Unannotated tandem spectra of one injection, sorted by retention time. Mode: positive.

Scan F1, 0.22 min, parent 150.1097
88.071, 1.83
105.015, 0.54
106.080, 0.53
110.006, 2.74
114.086, 0.87
119.014, 1.97
128.016, 10.41
132.098, 12.89
133.099, 0.56
137.025, 2.80
139.016, 0.54
140.027, 0.58
146.026, 5.62
150.110, 100.00

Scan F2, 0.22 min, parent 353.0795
149.027, 10.54
155.023, 13.10
169.996, 10.22
172.092, 15.01
173.038, 32.91
188.954, 11.82
189.008, 12.46
189.998, 11.82
198.043, 10.54
203.051, 100.00
218.996, 13.73
227.049, 10.54
232.028, 10.54
233.998, 10.54
234.949, 12.46
237.988, 13.73
239.996, 13.73
242.056, 24.60
264.079, 44.09
272.067, 81.45
281.075, 14.38
307.039, 10.86

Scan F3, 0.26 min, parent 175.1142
85.023, 2.28
102.040, 1.84
112.071, 24.12
113.066, 4.43
114.048, 1.88
115.079, 3.54
116.065, 17.05
128.021, 1.97
129.097, 2.73
130.092, 7.88
137.036, 1.79
157.055, 2.15
158.080, 2.69
159.073, 43.77
160.074, 2.24
164.031, 6.04
175.115, 100.00

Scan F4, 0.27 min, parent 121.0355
75.057, 5.80
84.037, 3.81
86.008, 5.98
93.040, 10.87
95.058, 6.16
97.063, 6.34
102.050, 26.27
103.047, 3.62
118.864, 3.26
119.088, 2.90
121.037, 100.00

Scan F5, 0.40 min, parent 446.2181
86.091, 14.28
132.098, 100.00
133.102, 10.06
149.058, 6.04
326.952, 4.09

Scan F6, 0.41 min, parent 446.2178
86.092, 16.65
132.098, 100.00
133.102, 10.02
149.058, 6.46
234.082, 4.39

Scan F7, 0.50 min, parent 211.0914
81.028, 6.67
87.036, 6.47
105.030, 15.49
119.086, 4.71
126.052, 20.79
134.058, 4.32
135.114, 4.32
149.058, 100.00
151.114, 5.69
158.967, 5.29
161.042, 6.67
164.026, 6.67
166.084, 5.69
170.970, 5.69
189.002, 5.29
191.214, 5.88
192.166, 4.32
192.954, 5.69
193.047, 5.49
193.094, 6.27
196.092, 4.32
211.092, 24.71

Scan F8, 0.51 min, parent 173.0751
112.015, 3.67
127.079, 6.97
128.948, 7.34
129.051, 5.51
130.927, 2.94
131.999, 4.77
140.981, 4.04
152.040, 9.17
153.054, 6.79
154.945, 5.69
154.994, 5.69
155.065, 4.40
159.967, 6.79
167.979, 4.77
173.074, 100.00

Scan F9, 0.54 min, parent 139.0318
97.068, 5.26
109.028, 9.02
111.004, 6.52
111.022, 8.77
111.952, 6.77
120.039, 6.02
121.035, 5.26
136.073, 10.78
139.033, 100.00

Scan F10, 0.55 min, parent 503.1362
157.049, 4.75
163.054, 5.08
173.075, 3.93
177.013, 8.18
178.069, 5.40
229.024, 4.25
257.139, 3.93
273.027, 5.89
287.090, 4.09
300.069, 5.08
309.928, 3.93
317.085, 4.09
325.090, 7.53
326.092, 4.09
341.079, 18.33
357.051, 4.58
368.969, 4.25
372.066, 5.40
387.065, 4.09
409.001, 6.87
486.214, 5.24
503.137, 100.00

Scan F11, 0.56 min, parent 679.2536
337.105, 35.89
338.109, 8.90
365.135, 100.00
366.140, 11.13
367.142, 5.56
387.092, 7.65
484.992, 5.42

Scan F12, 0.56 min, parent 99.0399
80.966, 6.13
81.026, 5.48
96.004, 7.10
99.039, 100.00

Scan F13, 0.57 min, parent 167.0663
84.955, 10.24
102.971, 4.39
103.049, 7.97
120.077, 100.00
121.081, 8.94
122.055, 5.04
125.982, 10.73
149.050, 4.71
150.052, 4.39

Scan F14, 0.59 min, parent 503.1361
183.056, 7.68
189.071, 6.02
283.156, 4.57
288.116, 4.57
293.124, 5.19
300.036, 5.60
313.036, 4.57
341.082, 20.13
342.088, 11.41
349.003, 5.81
352.984, 5.40
359.001, 4.57
366.145, 5.81
377.951, 6.43
387.190, 4.77
403.013, 5.19
423.033, 6.43
435.476, 4.98
436.069, 5.60
448.143, 4.77
455.220, 6.43
503.138, 100.00

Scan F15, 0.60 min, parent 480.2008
120.076, 25.68
142.047, 5.74
149.057, 9.56
163.032, 8.74
163.057, 6.56
166.085, 100.00
181.046, 6.83
194.952, 6.01
223.057, 11.20
231.079, 6.56
261.108, 15.30
275.954, 6.56
277.880, 7.10
310.064, 6.01
321.165, 6.29
337.098, 22.95
337.142, 6.01
338.106, 8.20
362.074, 6.01
364.111, 9.01
365.137, 12.02
403.015, 7.38

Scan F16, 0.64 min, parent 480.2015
120.078, 20.96
121.080, 17.31
149.052, 6.15
166.059, 4.81
166.085, 100.00
167.089, 16.15
176.027, 4.42
209.083, 4.42
231.109, 4.61
267.037, 5.00
270.087, 7.31
301.048, 8.46
309.059, 4.42
335.112, 4.61
337.069, 9.23
337.105, 31.35
338.085, 6.15
341.031, 4.42
348.915, 5.00
349.035, 5.58
359.040, 4.42
373.930, 4.81

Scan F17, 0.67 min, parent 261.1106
86.092, 4.46
97.058, 5.79
113.053, 5.12
131.064, 9.13
154.937, 7.13
166.046, 4.90
171.005, 4.23
172.980, 6.90
179.099, 4.23
183.976, 5.35
185.993, 4.90
187.021, 7.35
195.959, 5.12
197.043, 4.90
203.087, 5.12
208.015, 4.90
208.081, 5.57
231.057, 5.12
237.053, 5.57
245.096, 4.46
247.013, 4.68
261.108, 100.00

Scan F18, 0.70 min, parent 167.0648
120.077, 100.00
121.081, 14.45
125.983, 4.56
131.046, 6.45
149.056, 13.09

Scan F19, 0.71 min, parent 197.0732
133.024, 45.62
135.940, 33.33
137.057, 100.00
160.053, 54.38
165.053, 31.58
169.033, 52.63
172.974, 49.12
179.006, 45.62
179.068, 38.59
180.056, 35.08
190.953, 42.09

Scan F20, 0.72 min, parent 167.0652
84.954, 5.62
102.960, 6.11
120.076, 32.03
125.984, 4.64
137.010, 5.87
138.057, 6.36
143.991, 13.70
149.060, 10.27
151.033, 7.34
163.024, 7.34
167.066, 100.00

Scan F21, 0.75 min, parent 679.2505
197.064, 4.25
286.995, 6.05
290.880, 4.25
337.104, 57.18
338.114, 13.56
339.107, 8.17
356.114, 4.09
356.909, 4.09
365.137, 100.00
366.138, 30.05
372.961, 4.25
384.068, 6.37
395.865, 4.74
420.800, 6.05
421.902, 4.25
454.998, 5.55
466.991, 4.09
471.493, 5.39
546.174, 4.09

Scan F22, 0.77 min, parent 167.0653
83.044, 4.71
84.955, 22.35
105.030, 8.83
121.077, 9.12
132.028, 7.94
134.039, 8.53
140.070, 7.06
143.993, 17.05
148.021, 7.35
149.089, 6.76
151.072, 6.76
155.003, 5.59
156.041, 11.77
159.048, 8.23
162.003, 13.82
163.026, 7.65
167.065, 100.00

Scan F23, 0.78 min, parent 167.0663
84.954, 10.34
105.030, 14.43
121.053, 4.09
121.087, 5.05
121.101, 9.86
125.997, 7.21
143.990, 10.58
145.019, 15.62
146.002, 8.65
149.008, 7.21
162.008, 7.21
163.030, 9.14
167.066, 100.00

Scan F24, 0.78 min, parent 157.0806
95.082, 6.12
97.025, 15.31
97.987, 5.44
98.979, 8.50
100.998, 9.86
104.976, 6.46
111.042, 10.88
125.000, 7.48
140.073, 7.14
154.032, 7.48
157.080, 100.00

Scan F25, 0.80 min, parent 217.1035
105.030, 6.29
127.095, 8.57
151.039, 7.43
160.072, 5.71
160.992, 10.86
165.028, 4.57
175.935, 6.85
180.065, 6.85
180.152, 8.29
180.994, 6.57
181.083, 8.29
188.043, 5.14
190.962, 6.85
198.056, 9.14
199.106, 8.00
217.101, 100.00

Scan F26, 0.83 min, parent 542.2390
228.118, 11.10
337.105, 100.00
338.111, 12.68
339.110, 6.45

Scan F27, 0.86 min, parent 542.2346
228.119, 14.84
337.104, 100.00
338.110, 21.57

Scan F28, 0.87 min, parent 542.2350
228.120, 16.48
337.105, 100.00
338.106, 23.34

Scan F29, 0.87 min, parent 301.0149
113.054, 5.53
144.993, 4.77
151.026, 4.77
157.079, 12.02
183.035, 5.53
185.084, 11.07
186.089, 36.06
187.097, 4.77
200.035, 4.77
204.046, 5.34
211.085, 4.77
219.040, 7.82
219.091, 5.15
221.058, 100.00
222.060, 7.25
223.048, 10.50
229.089, 5.73
255.039, 5.34
264.907, 5.34
281.101, 6.30
299.114, 5.15
299.150, 14.12

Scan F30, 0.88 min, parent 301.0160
157.083, 7.68
185.080, 11.08
186.087, 13.79
221.056, 100.00
222.058, 14.97
223.052, 11.66
239.132, 4.47

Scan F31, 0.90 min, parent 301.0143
157.085, 7.35
168.054, 4.10
185.080, 19.95
186.088, 13.72
204.029, 5.09
221.057, 100.00
222.061, 21.36
223.054, 21.22
299.114, 4.53
301.011, 5.94

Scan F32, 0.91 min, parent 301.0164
186.086, 17.85
204.032, 6.09
221.058, 100.00
222.064, 5.92
223.054, 11.10
299.105, 4.69
301.014, 9.62

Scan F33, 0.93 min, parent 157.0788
98.056, 5.73
106.987, 6.65
113.057, 5.51
114.997, 7.57
134.985, 5.96
137.023, 12.84
157.082, 100.00

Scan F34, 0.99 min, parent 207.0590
76.070, 100.00
101.057, 4.28
102.050, 30.48
103.075, 4.10
113.057, 6.24
114.054, 9.45
124.073, 7.67
125.983, 4.10
142.116, 4.10
151.059, 4.64
152.061, 5.71
158.114, 4.81
160.128, 4.64
162.063, 6.60
167.014, 5.35
170.114, 33.70
171.119, 9.09
175.105, 6.42
188.125, 74.50

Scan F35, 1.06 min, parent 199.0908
83.044, 5.52
85.021, 8.89
129.077, 9.81
135.079, 5.22
139.066, 5.22
152.064, 6.75
156.962, 7.98
157.990, 13.20
158.966, 6.13
163.073, 9.81
176.967, 9.81
180.096, 4.91
181.088, 9.51
182.086, 4.91
182.119, 7.98
193.123, 7.36
197.003, 7.06
199.093, 100.00

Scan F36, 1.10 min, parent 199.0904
111.070, 9.25
113.020, 7.53
123.077, 7.88
125.950, 8.91
139.074, 8.91
140.066, 7.53
141.047, 8.22
152.108, 8.22
153.051, 7.19
158.949, 5.48
163.077, 8.56
170.923, 7.88
174.973, 5.82
177.977, 7.88
179.084, 10.96
189.057, 9.59
199.091, 100.00

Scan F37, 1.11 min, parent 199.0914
129.088, 5.87
144.075, 10.33
146.977, 7.54
155.070, 6.43
158.013, 9.78
174.987, 5.31
199.093, 100.00

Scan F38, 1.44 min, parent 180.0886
123.075, 4.16
127.047, 8.53
143.103, 10.06
146.041, 8.75
149.030, 7.00
151.064, 6.78
161.028, 5.91
162.064, 12.04
163.089, 6.35
167.063, 8.09
171.083, 100.00
172.090, 5.47
177.864, 5.25
178.066, 5.47
180.089, 66.94

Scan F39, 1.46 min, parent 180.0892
98.948, 4.47
121.096, 4.79
126.057, 4.95
143.105, 4.63
151.069, 5.27
155.030, 5.27
161.051, 5.43
162.080, 12.14
171.084, 100.00
175.124, 6.07
180.089, 75.73

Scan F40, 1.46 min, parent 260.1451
84.034, 4.68
86.094, 6.04
87.096, 4.87
105.029, 4.68
116.964, 6.63
125.087, 4.87
143.106, 37.04
149.012, 6.24
159.026, 5.46
171.083, 34.11
180.089, 100.00
184.092, 5.85
187.098, 4.48
187.152, 6.04
196.132, 6.04
198.108, 4.68
199.064, 5.65
201.102, 9.55
202.962, 4.68
217.075, 5.85
223.049, 5.07
243.028, 7.41

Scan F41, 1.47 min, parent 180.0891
126.095, 5.17
128.051, 4.86
143.104, 6.84
144.060, 9.73
146.033, 4.25
148.034, 5.93
162.077, 12.77
162.115, 4.41
171.084, 100.00
174.050, 5.77
180.089, 70.65

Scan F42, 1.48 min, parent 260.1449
86.093, 5.18
90.940, 4.73
95.046, 5.40
105.025, 4.73
125.093, 5.40
126.048, 4.50
132.099, 10.14
143.104, 17.80
144.059, 5.18
154.931, 7.21
162.079, 8.11
171.083, 50.68
180.088, 100.00
183.097, 5.40
183.982, 4.50
189.090, 6.08
199.071, 4.50
201.183, 4.73
215.076, 6.98
235.083, 11.94
243.028, 4.50
243.049, 5.18

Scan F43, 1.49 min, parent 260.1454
86.099, 5.18
132.100, 8.11
133.100, 4.28
143.101, 15.32
144.059, 6.76
149.058, 8.33
162.081, 6.30
164.921, 5.40
171.087, 36.94
180.088, 100.00
181.057, 5.18
181.090, 8.11
182.977, 4.96
197.018, 8.56
197.103, 6.76
198.116, 6.53
199.060, 4.96
207.068, 8.11
217.069, 13.96
243.128, 9.69
258.107, 6.08
258.211, 4.73

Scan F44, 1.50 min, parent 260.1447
125.094, 7.99
143.104, 21.26
162.077, 10.57
171.084, 45.21
176.975, 4.50
177.884, 4.05
180.088, 100.00
189.100, 4.28
199.061, 6.41
217.075, 5.96
243.030, 5.18

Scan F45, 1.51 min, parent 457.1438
125.093, 7.69
134.997, 6.81
149.044, 7.10
167.102, 6.51
217.074, 9.77
233.076, 8.28
235.085, 8.87
253.951, 7.69
271.043, 8.58
281.043, 8.58
295.056, 8.28
297.043, 58.59
298.035, 8.87
299.084, 7.10
299.175, 7.69
315.047, 100.00
345.067, 7.40
370.898, 7.10
378.069, 8.58
446.092, 7.69
455.146, 7.99
457.140, 20.12

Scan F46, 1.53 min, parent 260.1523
97.096, 5.87
123.037, 5.59
130.998, 6.98
140.040, 6.15
143.102, 22.35
144.057, 5.59
145.045, 5.31
159.020, 5.59
162.085, 8.10
170.071, 6.43
171.084, 67.87
176.994, 5.03
180.090, 100.00
181.039, 6.70
182.087, 23.74
199.052, 5.31
201.105, 10.33
217.073, 7.82
217.094, 5.31
231.060, 5.03
231.087, 6.70
243.026, 13.40

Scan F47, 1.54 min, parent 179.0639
125.085, 12.46
132.034, 8.20
136.931, 17.38
138.064, 7.87
142.998, 5.57
143.105, 13.77
150.009, 11.15
155.030, 7.21
159.027, 11.47
160.931, 6.88
161.056, 7.54
162.080, 15.41
163.029, 5.25
171.086, 100.00
172.211, 6.56
179.066, 52.78

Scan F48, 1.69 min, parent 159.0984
89.043, 6.18
89.936, 4.35
95.082, 13.05
97.058, 13.05
112.108, 5.72
125.088, 6.63
128.944, 5.95
141.054, 5.72
141.089, 100.00
141.119, 4.81
141.170, 5.26
146.969, 6.87
157.091, 4.35

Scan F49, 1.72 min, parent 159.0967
85.061, 6.08
93.018, 8.36
95.082, 6.33
97.059, 22.79
99.942, 5.32
106.986, 8.61
113.092, 9.62
116.976, 8.36
117.979, 4.56
118.930, 5.57
123.077, 14.69
136.022, 7.85
140.088, 8.36
141.086, 100.00
147.968, 5.82

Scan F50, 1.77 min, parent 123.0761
80.042, 28.12
96.040, 57.78
100.018, 34.37
107.059, 42.18
119.031, 39.05
123.076, 100.00

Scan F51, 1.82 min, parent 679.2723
337.105, 39.99
337.143, 4.00
338.110, 10.00
357.120, 5.00
363.219, 4.00
365.136, 100.00
366.140, 18.33
367.667, 4.83
368.868, 4.00
428.068, 4.33
439.282, 4.67
477.694, 4.17
505.192, 4.67
663.157, 4.17

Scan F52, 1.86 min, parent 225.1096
97.024, 4.27
125.091, 4.27
132.001, 2.84
137.090, 3.48
155.068, 2.53
177.027, 3.48
184.112, 5.21
185.021, 3.63
192.059, 6.32
197.171, 2.69
198.957, 3.16
202.959, 3.63
213.970, 3.00
219.015, 4.11
223.090, 6.00
225.111, 100.00

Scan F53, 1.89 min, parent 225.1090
99.037, 6.98
112.086, 4.99
139.074, 11.72
159.948, 9.23
161.105, 5.49
167.094, 5.73
181.036, 6.98
184.969, 12.96
185.031, 9.72
185.077, 4.49
188.088, 6.48
189.009, 6.23
191.052, 6.98
191.143, 4.74
193.014, 4.74
203.069, 7.98
207.062, 6.23
207.097, 6.48
209.080, 4.74
209.142, 5.24
223.121, 4.74
225.109, 100.00

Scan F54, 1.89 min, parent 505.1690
121.060, 8.06
144.954, 10.32
160.987, 7.42
201.932, 12.59
227.080, 13.55
261.107, 20.64
262.116, 7.74
263.844, 8.39
265.065, 14.20
288.031, 10.00
337.104, 100.00
338.115, 15.48
349.047, 11.94
365.024, 7.42
365.134, 7.74
376.934, 7.42
380.941, 9.68
384.038, 10.00
412.040, 7.42
430.804, 7.42
495.025, 8.71
505.168, 67.72

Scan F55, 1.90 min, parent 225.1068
93.007, 7.49
105.028, 10.63
107.081, 4.59
123.029, 6.76
125.066, 7.73
126.948, 4.83
133.063, 9.91
139.017, 6.04
148.972, 6.04
159.026, 5.55
163.942, 5.55
165.043, 5.55
179.000, 5.80
181.124, 5.31
187.035, 7.97
196.922, 4.83
197.010, 7.01
197.078, 6.04
203.935, 6.52
210.029, 6.28
216.025, 6.28
225.108, 100.00

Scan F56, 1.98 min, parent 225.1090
91.049, 3.96
96.047, 6.59
105.030, 6.15
111.075, 7.69
126.097, 5.05
142.966, 5.71
156.973, 4.61
170.014, 4.61
171.055, 7.03
183.002, 4.61
190.965, 3.52
191.135, 4.17
198.127, 5.49
200.971, 3.96
206.065, 6.59
207.099, 12.52
208.038, 9.23
225.109, 100.00

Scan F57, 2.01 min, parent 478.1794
159.071, 71.19
160.075, 15.15
176.101, 100.00
226.112, 9.70
261.107, 11.21
261.130, 9.09
267.122, 12.73
267.155, 13.94
269.208, 8.79
276.070, 8.79
297.047, 10.00
303.062, 8.48
303.100, 9.70
304.091, 12.12
309.042, 9.70
320.019, 10.91
339.103, 8.79
352.115, 8.79
391.115, 10.00
394.094, 8.79
475.125, 10.91
476.148, 10.61

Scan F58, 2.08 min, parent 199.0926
93.063, 5.21
99.037, 5.21
109.066, 4.95
109.091, 6.25
121.062, 15.10
141.050, 8.07
147.078, 7.03
148.046, 5.73
156.058, 5.21
157.999, 6.77
181.082, 38.01
182.087, 11.46
183.097, 8.86
195.016, 4.43
199.095, 100.00

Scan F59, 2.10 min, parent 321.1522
99.039, 3.00
121.097, 2.22
131.042, 2.89
173.013, 2.22
174.104, 2.22
183.001, 2.45
193.083, 3.67
223.091, 2.78
233.075, 2.67
238.151, 2.89
256.050, 4.67
262.080, 3.11
273.114, 3.67
291.090, 3.45
292.065, 2.89
301.087, 2.45
303.140, 37.38
304.141, 11.24
306.069, 3.45
319.126, 5.12
319.171, 2.78
321.152, 100.00

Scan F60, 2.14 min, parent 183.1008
93.065, 9.02
95.067, 6.23
97.059, 8.89
99.039, 5.97
99.078, 3.85
101.056, 3.85
109.097, 6.23
112.955, 4.51
113.041, 3.71
113.059, 4.78
119.081, 4.38
123.077, 18.70
125.056, 49.34
137.092, 27.05
141.082, 3.58
141.956, 7.56
147.076, 5.83
153.061, 7.29
155.105, 13.39
159.966, 5.44
165.088, 66.06
183.098, 100.00

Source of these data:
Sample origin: Homo sapiens
Acquired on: maXis
Material: skin
Clinical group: healthy
Study: DrugMetabolism
Repository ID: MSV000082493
